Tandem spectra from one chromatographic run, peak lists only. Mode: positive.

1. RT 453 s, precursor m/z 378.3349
                m/z  relative abundance
=======================================
            71.0873                  19
            85.1016                  31
            86.1051                   4
            89.0609                 100
            90.0645                   7
            99.1173                   3
           107.0725                   6
           133.0878                  54
           134.0894                   6
           151.0982                  15
           177.1145                  11
           195.1261                  33

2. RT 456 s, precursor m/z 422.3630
                m/z  relative abundance
=======================================
            71.0869                   7
            85.1020                   7
            89.0611                  42
           133.0876                  39
           134.9859                  13
           152.9972                  54
           162.9815                  31
           177.1148                   9
           180.9924                 100
           181.9955                   4
           195.1249                   9
           199.0038                  19
           239.1520                  11
           255.0682                   3
           274.1813                   5

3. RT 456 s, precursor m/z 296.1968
                m/z  relative abundance
=======================================
           100.9921                   8
           119.0030                  11
           137.0120                   7
           139.0541                   9
           145.0192                  19
           161.0666                  41
           163.0297                  38
           181.0396                  23
           183.0801                  36
           189.0450                  19
           205.0938                  35
           207.0577                  60
           225.0683                  12
           233.0732                  38
           251.0840                  69
           274.1822                  15
           277.0995                  59
           296.1959                 100

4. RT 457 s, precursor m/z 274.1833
                m/z  relative abundance
=======================================
           100.9919                  13
           119.0024                  12
           126.0458                  13
           139.0533                  32
           145.0186                  12
           148.0588                  15
           160.0595                  12
           161.0668                  71
           163.0291                  55
           181.0405                  46
           183.0797                  59
           189.0450                  31
           207.0567                 100
           225.0675                  17
           233.0736                  45
           251.0831                  75
           252.0860                  12
           274.1834                  71

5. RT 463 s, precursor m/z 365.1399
                m/z  relative abundance
=======================================
            89.0243                   5
           105.0340                   7
           129.0713                   4
           145.1253                   5
           163.0769                   5
           183.0748                   7
           201.0806                  11
           201.1524                  11
           215.0273                   5
           219.0925                  10
           237.1038                  49
           237.1907                   5
           243.1015                  10
           275.1223                  13
           293.1315                   5
           363.2125                   5
           365.1403                 100

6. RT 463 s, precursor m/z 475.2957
                m/z  relative abundance
=======================================
           113.0239                   5
           123.0087                  28
           141.0195                  93
           142.0231                   6
           143.0332                   4
           151.0042                   6
           159.0311                  74
           160.0358                   5
           169.0152                  92
           170.0186                   7
           187.0257                 100
           188.0294                   8
           197.0108                  10
           197.0840                   5
           215.0210                  29
           225.0768                   6
           243.0896                   6
           271.0861                   4

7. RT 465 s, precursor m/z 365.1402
                m/z  relative abundance
=======================================
           127.1120                  12
           131.0032                   5
           145.1264                   6
           167.0271                   4
           183.0714                   5
           201.0843                  17
           201.1511                  19
           219.0926                  32
           220.0945                   4
           237.1043                 100
           237.1879                   6
           238.1078                   8
           239.1018                   4
           243.1013                   4
           275.1199                  12
           293.1287                  12
           363.2176                   5
           365.1405                  79

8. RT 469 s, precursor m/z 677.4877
                m/z  relative abundance
=======================================
           133.0865                   1
           337.1090                  10
           338.1110                   1
           365.1401                  18
           366.1414                   3
           675.4657                   1
           677.4880                 100

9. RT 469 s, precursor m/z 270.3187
                m/z  relative abundance
=======================================
            71.0858                  10
            85.1023                  10
           155.0885                   4
           270.3185                 100

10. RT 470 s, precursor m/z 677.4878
                m/z  relative abundance
=======================================
           133.0868                   1
           337.1088                  20
           338.1126                   3
           365.1395                  40
           366.1431                   7
           675.4666                   2
           677.4875                 100

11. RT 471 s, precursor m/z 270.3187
                m/z  relative abundance
=======================================
            71.0864                  10
            85.1012                  16
           268.2679                   5
           270.3195                 100

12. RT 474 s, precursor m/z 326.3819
                m/z  relative abundance
=======================================
           184.2077                   2
           186.2237                  23
           187.2267                   3
           326.3820                 100

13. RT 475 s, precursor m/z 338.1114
                m/z  relative abundance
=======================================
            93.0711                  16
            98.9762                  46
           105.0344                  24
           116.9872                  21
           158.9982                  32
           177.0084                  51
           219.0232                  19
           338.1137                 100

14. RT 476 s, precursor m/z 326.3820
                m/z  relative abundance
=======================================
           184.2087                   2
           186.2235                  22
           187.2265                   3
           326.3820                 100

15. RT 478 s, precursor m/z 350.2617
                m/z  relative abundance
=======================================
            81.0712                   7
            95.0868                   7
           105.0353                   6
           112.0278                  16
           112.9905                   7
           131.0044                  26
           134.9966                   7
           149.0133                  52
           149.1324                   8
           167.0240                  40
           223.0497                  32
           240.1514                   6
           295.1956                   9
           313.1699                   6
           313.2094                  41
           314.2084                  13
           331.2192                 100
           332.2234                  20

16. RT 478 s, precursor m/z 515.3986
                m/z  relative abundance
=======================================
           105.0337                  11
           112.0284                  13
           149.0098                  13
           223.0497                  30
           231.1453                  30
           240.1477                  10
           313.2104                  22
           313.2744                  16
           331.2196                  49
           349.2326                  11
           350.2625                  88
           350.7660                  32
           351.2645                  13
           371.2598                  11
           387.2450                  30
           397.2812                  13
           415.2837                  25
           513.3596                 100

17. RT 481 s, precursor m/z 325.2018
                m/z  relative abundance
=======================================
           186.2242                  41
           187.2263                   6
           269.1405                   6
           277.0917                   4
           325.2023                 100

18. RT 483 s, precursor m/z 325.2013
                m/z  relative abundance
=======================================
           186.2232                  30
           187.2260                   7
           205.0945                   5
           269.1398                  11
           323.1881                   7
           325.2026                 100

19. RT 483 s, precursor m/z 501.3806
                m/z  relative abundance
=======================================
           261.1093                   4
           315.1873                   3
           337.1682                   3
           498.3668                   6
           499.2943                   4
           499.3796                  89
           501.3811                 100

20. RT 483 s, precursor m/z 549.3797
                m/z  relative abundance
=======================================
            97.0667                   1
           115.0771                   2
           121.1025                   1
           163.0758                   1
           193.1282                   1
           233.0791                   2
           289.0473                   1
           329.2495                   1
           337.1080                  12
           338.1101                   2
           405.2261                   1
           421.2229                   1
           505.3432                   1
           545.4064                   1
           546.4100                  19
           547.3654                  12
           547.4109                   7
           549.3811                 100

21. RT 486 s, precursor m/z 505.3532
                m/z  relative abundance
=======================================
           109.1006                   2
           337.1643                   2
           501.3770                   2
           502.3830                  66
           503.3862                  22
           505.3540                 100

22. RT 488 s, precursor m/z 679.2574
                m/z  relative abundance
=======================================
           184.0749                   7
           337.1081                  43
           338.1117                   7
           365.1390                 100
           366.1421                  24
           514.4146                   6
           677.4380                   3
           677.4800                   4

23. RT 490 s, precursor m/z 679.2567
                m/z  relative abundance
=======================================
           184.0763                   4
           337.1075                  52
           338.1125                   9
           365.1394                 100
           366.1425                  24
           677.4671                   4

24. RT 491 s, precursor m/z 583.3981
                m/z  relative abundance
=======================================
           117.0910                   2
           157.1024                   1
           175.1302                   2
           186.1269                   1
           233.1758                   1
           267.1553                   2
           313.1917                   1
           323.0768                   1
           337.1016                   2
           389.2548                   3
           447.2948                   1
           505.3437                   1
           558.0247                   2
           580.3867                   3
           580.8865                   2
           581.3230                   1
           581.4099                   2
           583.3989                 100

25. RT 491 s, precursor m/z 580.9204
                m/z  relative abundance
=======================================
           117.0923                  55
           157.1044                  28
           175.1336                  57
           180.9911                  71
           233.1781                  27
           235.0001                  43
           244.9863                  24
           262.9971                 100
           267.1572                  43
           319.0611                  23
           331.2143                  23
           337.1029                  40
           338.1129                  23
           389.2524                  29
           505.3417                  30
           563.3774                  21
           578.3856                  21
           579.4071                  49

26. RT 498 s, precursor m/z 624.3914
                m/z  relative abundance
=======================================
           477.9918                   4
           540.0098                  10
           558.0198                   4
           622.0330                 100

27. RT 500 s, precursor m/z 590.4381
                m/z  relative abundance
=======================================
            87.0452                  25
            99.0804                  22
           108.0862                  20
           117.0910                  91
           143.0357                  51
           157.1223                  32
           175.1341                  50
           180.9907                  26
           189.0424                  23
           227.0947                  31
           323.1508                  38
           379.2106                  80
           380.2187                  20
           397.2213                 100
           533.2545                  43
           586.8687                  22
           587.3652                  43
           587.4416                  30

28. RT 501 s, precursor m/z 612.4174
                m/z  relative abundance
=======================================
           117.0922                   5
           175.1353                   3
           179.0678                   2
           180.9910                   8
           239.1685                   2
           269.1389                   4
           283.2631                   3
           315.0992                   4
           317.1745                   6
           319.1178                   2
           389.2545                   2
           447.2990                   2
           563.3751                   2
           608.8807                   3
           609.3711                   5
           609.8995                   4
           610.3332                   2
           612.4188                 100

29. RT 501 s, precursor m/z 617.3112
                m/z  relative abundance
=======================================
           179.0694                  10
           259.0359                  12
           269.1380                  20
           315.0992                  30
           317.1729                   8
           331.0937                   7
           389.1755                   9
           393.9736                   9
           401.2888                   9
           455.9929                   9
           475.9961                   9
           477.9913                  22
           540.0085                  54
           558.0201                  15
           561.2490                  14
           613.9213                   7
           615.4349                  13
           617.3102                 100

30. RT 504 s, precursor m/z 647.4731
                m/z  relative abundance
=======================================
           337.1073                  79
           338.1088                   7
           644.3956                   5
           645.4490                   3
           647.4744                 100

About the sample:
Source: Homo sapiens
Acquired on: maXis
Preparation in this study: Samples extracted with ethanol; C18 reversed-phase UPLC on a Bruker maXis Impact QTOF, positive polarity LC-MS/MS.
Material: oral cavity swab
Clinical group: healthy late preterm infant
Method: C18 RP-UPLC maXis Impact positive mode
